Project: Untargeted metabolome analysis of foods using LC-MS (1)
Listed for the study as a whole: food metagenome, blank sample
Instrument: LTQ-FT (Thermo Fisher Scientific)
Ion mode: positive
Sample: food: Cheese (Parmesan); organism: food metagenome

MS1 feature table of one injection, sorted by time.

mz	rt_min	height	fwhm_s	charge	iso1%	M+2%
320.258	85.88	2.0e4	21	-	-	-
933.595	85.94	4.9e4	27	1	51	13
494.324	85.94	2.3e4	53	1	25	-
520.339	86.14	3.2e5	51	1	29	7
999.643	86.19	4.3e4	31	1	56	-
339.289	86.19	2.2e4	27	-	-	-
959.609	86.24	2.2e5	27	1	49	17
502.290	86.29	2.1e4	41	-	-	-
309.206	86.52	3.6e4	27	1	20	-
572.298	86.75	2.5e4	45	1	31	-
544.339	86.80	1.2e5	49	1	34	7
504.308	86.80	2.4e4	26	-	-	-
255.232	86.85	3.7e5	29	1	17	-
273.242	86.85	2.8e5	26	1	18	1
296.258	86.85	1.1e5	29	1	19	-
530.324	86.85	6.6e4	32	1	29	-
672.517	86.85	2.7e4	61	-	-	-
545.478	86.85	2.5e4	20	-	-	-
583.424	86.85	2.2e4	26	-	-	-
827.696	86.90	2.7e4	26	1	54	-
855.656	86.90	2.1e4	20	1	44	-
599.396	86.90	1.6e4	23	-	-	-
522.282	87.01	1.7e5	53	1	28	5
907.690	87.01	1.8e4	121	1	44	-
241.216	87.01	1.6e4	22	-	-	-
259.227	87.06	3.0e4	28	-	-	-
370.295	87.11	2.7e4	31	-	-	-
199.169	87.22	4.3e5	33	1	12	-
240.195	87.22	2.3e5	30	1	15	-
397.331	87.22	4.1e4	24	1	27	-
181.158	87.28	2.9e4	30	-	-	-
386.326	87.36	4.6e4	28	1	26	-
420.311	87.36	2.9e4	21	1	25	-
748.536	87.41	2.7e4	17	-	-	-
429.300	87.51	1.7e4	20	-	-	-
704.512	87.73	3.1e4	23	-	-	-
295.226	87.89	4.2e4	32	1	18	-
321.242	87.98	4.8e4	24	1	20	-
413.373	87.98	4.4e4	35	1	24	-
660.487	88.03	3.1e4	27	1	39	-
502.290	88.16	2.6e4	55	-	-	-
959.608	88.22	7.6e5	32	1	52	19
1034.761	88.22	3.7e4	36	1	59	-
888.559	88.22	1.5e4	36	-	-	-
614.738	88.22	1.5e4	241	-	-	-
981.595	88.27	3.4e4	45	1	45	-
843.093	88.27	1.8e4	168	-	-	-
616.464	88.34	3.5e4	29	-	-	-
1438.922	88.34	3.0e4	38	1	87	-
429.248	88.34	1.5e4	22	-	-	-
446.275	88.40	3.0e4	29	-	-	-
257.211	88.40	2.9e4	32	-	-	-
267.172	88.40	2.2e4	25	-	-	-
530.324	88.46	1.4e5	32	1	33	6
999.642	88.46	9.9e4	39	1	59	-
1009.627	88.46	3.6e4	29	-	-	-
1001.662	88.46	2.1e4	25	-	-	-
570.355	88.46	1.9e4	38	-	-	-
964.824	88.46	1.5e4	33	-	-	-
708.487	88.52	1.7e4	22	-	-	-
1039.673	88.64	2.0e4	46	-	-	-
520.339	88.70	5.8e5	60	1	29	6
271.227	88.70	2.1e5	31	1	18	-
277.216	88.70	2.9e4	27	1	20	-
332.224	88.70	2.0e4	24	-	-	-
664.462	88.82	3.5e4	28	1	31	-
936.569	88.82	2.3e4	50	1	56	-
297.206	88.91	3.4e4	28	1	17	-
296.259	88.91	1.6e4	24	-	-	-
255.232	88.98	6.2e4	27	1	17	-
273.242	88.98	4.5e4	27	1	17	-
892.543	89.05	4.7e4	43	1	51	17
528.411	89.05	2.9e4	21	-	-	-
315.231	89.11	6.7e4	30	1	24	-
796.550	89.11	2.0e4	33	-	-	-
620.436	89.16	2.6e4	27	1	30	-
848.515	89.36	7.8e4	45	1	53	16
484.384	89.36	2.5e4	21	-	-	-
752.515	89.40	1.9e4	29	1	53	-
678.531	89.40	1.6e4	88	-	-	-
548.299	89.40	1.6e4	67	-	-	-
576.410	89.46	2.4e4	24	-	-	-
300.261	89.51	2.4e4	29	-	-	-
568.457	89.56	3.0e4	30	1	37	-
717.445	89.56	1.5e4	24	-	-	-
804.490	89.66	8.8e4	43	1	47	13
271.227	89.66	4.2e4	24	-	-	-
708.489	89.81	2.3e4	34	-	-	-
532.385	89.81	1.8e4	25	-	-	-
572.298	89.93	5.0e4	74	1	33	-
760.463	89.98	8.1e4	42	1	49	15
372.311	89.98	1.8e4	23	1	21	-
300.251	90.08	3.8e4	26	-	-	-
712.447	90.14	4.0e4	29	1	37	-
634.425	90.14	1.8e4	41	2	79	-
561.486	90.14	1.7e4	20	-	-	-
468.308	90.19	3.4e4	49	1	24	-
303.232	90.30	2.4e4	25	-	-	-
295.227	90.30	1.6e4	38	-	-	-
480.308	90.35	2.9e5	56	1	27	5
716.436	90.35	6.9e4	48	1	36	-
271.226	90.35	3.2e4	28	-	-	-
612.413	90.35	2.5e4	43	2	62	-
438.296	90.35	2.0e4	39	-	-	-
240.196	90.40	2.9e4	29	-	-	-
959.627	90.40	2.8e4	21	1	43	-
299.258	90.45	1.4e5	86	1	18	-
199.169	90.45	1.7e4	29	-	-	-
620.436	90.45	1.6e4	29	-	-	-
681.490	90.50	1.6e4	29	-	-	-
281.247	90.55	4.5e5	30	1	20	-
322.274	90.55	1.7e5	27	1	21	-
263.237	90.55	4.5e4	33	1	20	-
597.507	90.55	3.4e4	21	-	-	-
207.174	90.55	2.1e4	51	-	-	-
225.185	90.61	8.2e4	62	1	15	-
650.421	90.61	4.7e4	24	1	59	16
853.712	90.61	4.0e4	33	1	52	-
396.204	90.61	2.5e4	18	-	-	-
446.327	90.61	1.7e4	21	-	-	-
266.211	90.61	1.7e4	41	-	-	-
672.410	90.68	4.3e4	51	1	51	-
412.341	90.74	3.3e4	32	-	-	-
590.399	90.80	3.4e4	45	2	65	-
430.353	90.85	1.6e4	26	-	-	-
628.384	90.90	3.1e4	38	1	40	-
1118.741	90.94	4.7e4	41	1	51	-
551.361	90.99	1.6e4	33	2	55	-
568.387	91.04	5.0e4	36	2	57	-
1119.739	91.04	3.1e4	21	-	-	-
571.361	91.09	2.2e4	58	-	-	-
953.713	91.09	1.6e4	198	-	-	-
269.247	91.20	7.0e4	20	1	19	-
287.258	91.20	3.8e4	26	-	-	-
548.852	91.20	2.2e4	39	-	-	-
297.242	91.25	1.7e5	29	1	20	-
279.232	91.25	6.3e4	29	1	20	-
570.356	91.25	5.0e4	62	-	-	-
271.227	91.25	3.9e4	32	1	20	-
843.091	91.25	1.6e4	35	-	-	-
584.358	91.29	1.7e4	47	-	-	-
1074.717	91.34	1.1e5	43	1	58	24
546.373	91.34	7.0e4	39	2	56	-
529.348	91.34	2.0e4	45	2	72	-
354.301	91.34	1.6e4	17	-	-	-
295.227	91.39	1.9e4	27	1	22	-
526.839	91.58	1.8e4	39	-	-	-
273.242	91.65	5.0e5	28	1	19	-
1030.688	91.65	2.6e5	42	1	57	21
524.361	91.65	7.3e4	39	2	63	-
827.697	91.65	3.3e4	24	1	49	-
507.333	91.65	3.2e4	43	2	66	-
1035.642	91.65	2.4e4	39	-	-	-
613.810	91.65	1.7e4	36	-	-	-
255.232	91.70	2.6e5	28	1	18	-
944.706	91.70	7.3e4	191	-	-	-
296.258	91.70	6.7e4	28	1	22	-
522.250	91.70	2.6e4	25	-	-	-
536.265	91.70	2.2e4	21	-	-	-
506.324	91.82	2.1e4	40	-	-	-
432.312	91.82	2.1e4	20	-	-	-
485.321	91.88	3.4e4	44	2	66	-
1000.682	91.88	2.0e4	56	1	79	-
970.644	91.88	1.8e4	79	1	34	-
504.825	91.88	1.7e4	37	2	67	-
986.663	91.93	4.8e5	44	1	57	19
502.348	91.93	7.2e4	40	2	51	-
991.610	91.93	4.2e4	40	1	55	-
504.827	91.93	2.1e4	32	2	52	-
1000.675	91.93	2.1e4	21	1	75	-
440.314	91.99	2.9e4	48	-	-	-
969.641	92.05	2.7e4	89	-	-	-
213.185	92.05	2.0e4	30	-	-	-
1007.594	92.05	1.5e4	41	-	-	-
297.242	92.19	2.0e5	36	1	20	-
944.613	92.19	9.6e4	33	-	-	-
463.309	92.19	4.7e4	41	2	52	-
925.610	92.19	4.1e4	41	1	51	-
963.567	92.19	3.0e4	41	-	-	-
873.680	92.19	2.1e4	28	-	-	-
482.813	92.19	1.6e4	49	2	44	-
942.636	92.25	8.3e5	41	1	53	-
947.592	92.25	7.9e4	38	1	54	18
279.232	92.25	6.5e4	36	1	18	-
480.335	92.25	5.7e4	44	2	57	-
956.651	92.25	4.2e4	45	1	51	-
762.558	92.38	2.1e4	30	1	31	-
946.716	92.38	1.9e4	145	-	-	-
386.327	92.46	4.3e4	30	1	20	-
458.322	92.46	2.2e4	47	2	66	-
903.566	92.54	1.1e5	43	1	55	17
881.584	92.54	8.6e4	43	1	50	16
348.253	92.54	7.5e4	27	1	23	-
441.296	92.54	4.0e4	47	2	54	-
420.311	92.54	2.4e4	22	-	-	-
966.689	92.54	1.8e4	100	-	-	-
323.258	92.62	9.1e4	27	1	24	-
912.628	92.62	6.3e4	39	1	51	16
305.247	92.62	2.9e4	27	-	-	-
965.687	92.62	1.8e4	91	-	-	-
